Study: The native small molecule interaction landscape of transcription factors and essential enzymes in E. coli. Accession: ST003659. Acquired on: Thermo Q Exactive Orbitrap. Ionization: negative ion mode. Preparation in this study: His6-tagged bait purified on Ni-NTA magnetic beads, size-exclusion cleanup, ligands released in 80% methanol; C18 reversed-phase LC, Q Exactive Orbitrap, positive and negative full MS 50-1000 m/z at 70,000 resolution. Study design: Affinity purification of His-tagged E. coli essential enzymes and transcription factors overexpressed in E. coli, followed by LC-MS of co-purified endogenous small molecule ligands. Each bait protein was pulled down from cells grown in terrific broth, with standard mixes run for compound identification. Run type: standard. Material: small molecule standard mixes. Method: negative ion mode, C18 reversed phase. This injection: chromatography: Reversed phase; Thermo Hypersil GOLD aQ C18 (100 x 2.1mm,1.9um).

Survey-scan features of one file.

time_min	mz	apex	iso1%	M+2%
2.85	282.913	2.4e4	-	-
2.85	160.573	1.9e4	-	-
2.87	182.988	7.5e4	-	-
2.87	210.900	2.5e4	-	-
2.87	161.947	2.4e4	-	-
2.87	266.951	2.3e4	-	-
2.87	150.953	2.3e4	-	-
2.87	218.913	2.1e4	-	-
2.87	194.981	1.8e4	-	-
2.87	608.767	1.7e4	-	-
2.87	258.906	1.7e4	-	-
2.88	154.013	4.1e4	-	-
2.90	283.083	5.6e4	-	-
2.92	408.839	2.8e4	-	-
2.92	324.939	2.6e4	-	-
2.92	375.923	2.5e4	-	-
2.93	374.851	4.2e4	-	-
2.93	350.903	3.9e4	-	-
2.93	400.851	3.9e4	-	-
2.93	566.758	3.9e4	-	-
2.93	207.066	3.7e4	-	-
2.93	482.805	3.3e4	-	-
2.93	508.856	3.1e4	-	-
2.93	477.813	2.8e4	-	-
2.95	280.918	7.2e4	-	-
2.95	408.859	6.8e4	-	-
2.95	292.997	6.2e4	-	-
2.95	562.798	4.9e4	-	-
2.95	225.058	4.2e4	-	-
2.95	334.945	3.8e4	-	-
2.95	350.868	3.7e4	-	-
2.95	482.823	3.6e4	-	-
2.95	622.747	3.3e4	-	-
2.95	576.833	2.7e4	-	-
2.95	464.831	2.6e4	-	-
2.95	199.097	2.4e4	-	-
2.95	370.875	2.2e4	-	-
2.97	292.935	8.6e4	-	-
2.97	578.776	7.8e4	-	-
2.97	156.051	7.7e4	-	-
2.97	190.026	7.1e4	-	-
2.97	205.013	5.2e4	-	-
2.97	536.801	5.2e4	-	-
2.97	411.854	4.9e4	-	-
2.97	336.853	3.8e4	-	-
2.97	406.913	3.5e4	-	-
2.97	225.937	3.2e4	-	-
2.97	520.823	3.2e4	-	-
2.97	458.839	2.9e4	-	-
2.97	460.871	2.8e4	-	-
2.97	377.921	2.6e4	-	-
2.98	460.836	8.5e4	-	-
2.98	487.304	6.5e4	-	-
2.98	337.119	5.6e4	-	-
2.98	342.925	5.1e4	-	-
2.98	278.956	4.4e4	-	-
2.98	211.097	4.1e4	-	-
2.98	534.802	3.6e4	-	-
2.98	266.939	3.4e4	-	-
2.98	407.192	3.3e4	-	-
2.98	282.891	3.0e4	-	-
2.98	367.881	2.9e4	-	-
2.98	240.961	2.9e4	-	-
2.98	268.992	2.8e4	-	-
2.98	492.827	2.7e4	-	-
2.98	396.952	2.5e4	-	-
2.98	439.850	2.4e4	-	-
2.98	385.169	2.3e4	-	-
2.98	348.883	2.2e4	-	-
3.00	206.021	8.1e4	-	-
3.00	215.071	8.1e4	-	-
3.00	488.831	6.5e4	-	-
3.00	314.115	6.2e4	-	-
3.00	231.066	6.2e4	-	-
3.00	384.934	5.7e4	-	-
3.00	317.160	4.6e4	-	-
3.00	512.894	4.3e4	-	-
3.00	556.805	4.0e4	-	-
3.00	498.783	3.8e4	-	-
3.00	456.905	3.3e4	-	-
3.00	532.845	2.9e4	-	-
3.00	195.029	2.1e4	-	-
3.02	281.045	1.1e5	-	-
3.02	253.144	3.9e4	-	-
3.02	412.929	3.5e4	-	-
3.02	319.933	2.9e4	-	-
3.02	494.823	2.8e4	-	-
3.02	472.820	2.6e4	-	-
3.02	432.875	2.5e4	-	-
3.02	460.914	2.4e4	-	-
3.02	331.046	2.4e4	-	-
3.03	229.144	2.7e4	-	-
3.03	224.983	2.7e4	-	-
3.03	411.933	2.5e4	-	-
3.05	227.034	6.0e4	-	-
3.05	548.836	3.4e4	-	-
3.05	159.101	3.1e4	-	-
3.05	420.877	2.2e4	-	-
3.07	313.148	8.0e4	-	-
3.07	167.049	4.9e4	-	-
3.07	330.957	4.0e4	-	-
3.07	151.039	3.5e4	-	-
3.07	508.805	3.5e4	-	-
3.07	315.145	2.9e4	-	-
3.07	524.782	2.7e4	-	-
3.08	341.066	1.1e5	-	-
3.08	325.148	7.3e4	-	-
3.08	550.781	6.8e4	-	-
3.08	500.877	4.8e4	-	-
3.08	484.899	3.9e4	-	-
3.08	240.124	3.5e4	-	-
3.08	250.928	2.3e4	-	-
3.08	518.823	1.9e4	-	-
3.10	254.977	8.0e4	-	-
3.10	214.002	4.8e4	-	-
3.10	447.858	1.9e4	-	-
3.12	354.942	6.4e4	-	-
3.12	255.055	3.3e4	-	-
3.12	402.969	2.3e4	-	-
3.14	528.872	4.0e4	-	-
3.14	481.056	3.5e4	-	-
3.14	680.739	2.5e4	-	-
3.15	150.063	1.0e5	-	-
3.15	329.001	7.4e4	-	-
3.15	251.060	6.5e4	-	-
3.15	337.009	6.2e4	-	-
3.15	356.940	6.1e4	-	-
3.15	311.012	4.8e4	-	-
3.15	313.023	4.6e4	-	-
3.15	165.040	4.6e4	-	-
3.15	401.014	4.4e4	-	-
3.15	368.957	4.1e4	-	-
3.15	385.036	3.4e4	-	-
3.15	472.882	3.3e4	-	-
3.15	315.021	2.9e4	-	-
3.15	540.889	2.5e4	-	-
3.15	213.015	2.3e4	-	-
3.17	365.004	1.0e5	-	-
3.17	339.007	9.2e4	-	-
3.17	235.046	8.6e4	-	-
3.17	185.117	7.8e4	-	-
3.17	392.999	7.6e4	-	-
3.17	367.002	7.2e4	-	-
3.17	257.139	7.2e4	-	-
3.17	324.992	6.9e4	-	-
3.17	482.944	5.1e4	-	-
3.17	223.028	5.1e4	-	-
3.17	301.006	4.8e4	-	-
3.17	510.939	4.4e4	-	-
3.17	351.024	4.2e4	-	-
3.17	438.972	4.1e4	-	-
3.17	466.967	4.0e4	-	-
3.17	454.950	4.0e4	-	-
3.17	394.997	3.9e4	-	-
3.17	323.030	3.4e4	-	-
3.17	343.016	3.3e4	-	-
3.17	426.955	2.8e4	-	-
3.17	207.051	2.6e4	-	-
3.17	325.028	2.5e4	-	-
3.19	222.924	9.0e4	-	-
3.19	224.094	8.9e4	-	-
3.19	178.954	8.8e4	-	-
3.19	406.862	6.2e4	-	-
3.19	360.889	5.1e4	-	-
3.19	173.117	3.7e4	-	-
3.19	266.951	3.3e4	-	-
3.19	210.900	3.1e4	-	-
3.19	285.029	2.1e4	-	-
3.20	187.097	7.3e4	-	-
3.22	241.073	1.0e5	-	-
3.22	190.971	8.5e4	-	-
3.22	448.818	5.9e4	-	-
3.22	313.072	5.4e4	-	-
3.22	194.929	2.3e4	-	-
3.24	459.072	1.1e5	-	-
3.24	464.795	5.4e4	-	-
3.24	391.197	2.9e4	-	-
3.24	512.798	2.4e4	-	-
3.24	243.160	2.2e4	-	-
3.26	490.846	9.7e4	-	-
3.26	384.855	4.9e4	-	-
3.26	215.034	2.7e4	-	-
3.26	533.262	2.3e4	-	-
3.27	240.932	2.4e4	-	-
3.29	224.921	3.3e4	-	-
3.29	472.820	2.2e4	-	-
3.31	339.163	7.6e4	-	-
3.31	478.811	5.7e4	-	-
3.31	214.144	4.7e4	-	-
3.31	281.045	4.5e4	-	-
3.31	411.071	3.9e4	-	-
3.31	168.948	2.8e4	-	-
3.31	225.113	2.3e4	-	-
3.33	250.087	1.0e5	-	-
3.33	328.131	3.0e4	-	-
3.33	347.077	2.9e4	-	-
3.33	331.176	2.0e4	-	-
3.34	324.888	9.8e4	-	-
3.34	381.061	9.7e4	-	-
3.34	284.028	9.4e4	-	-
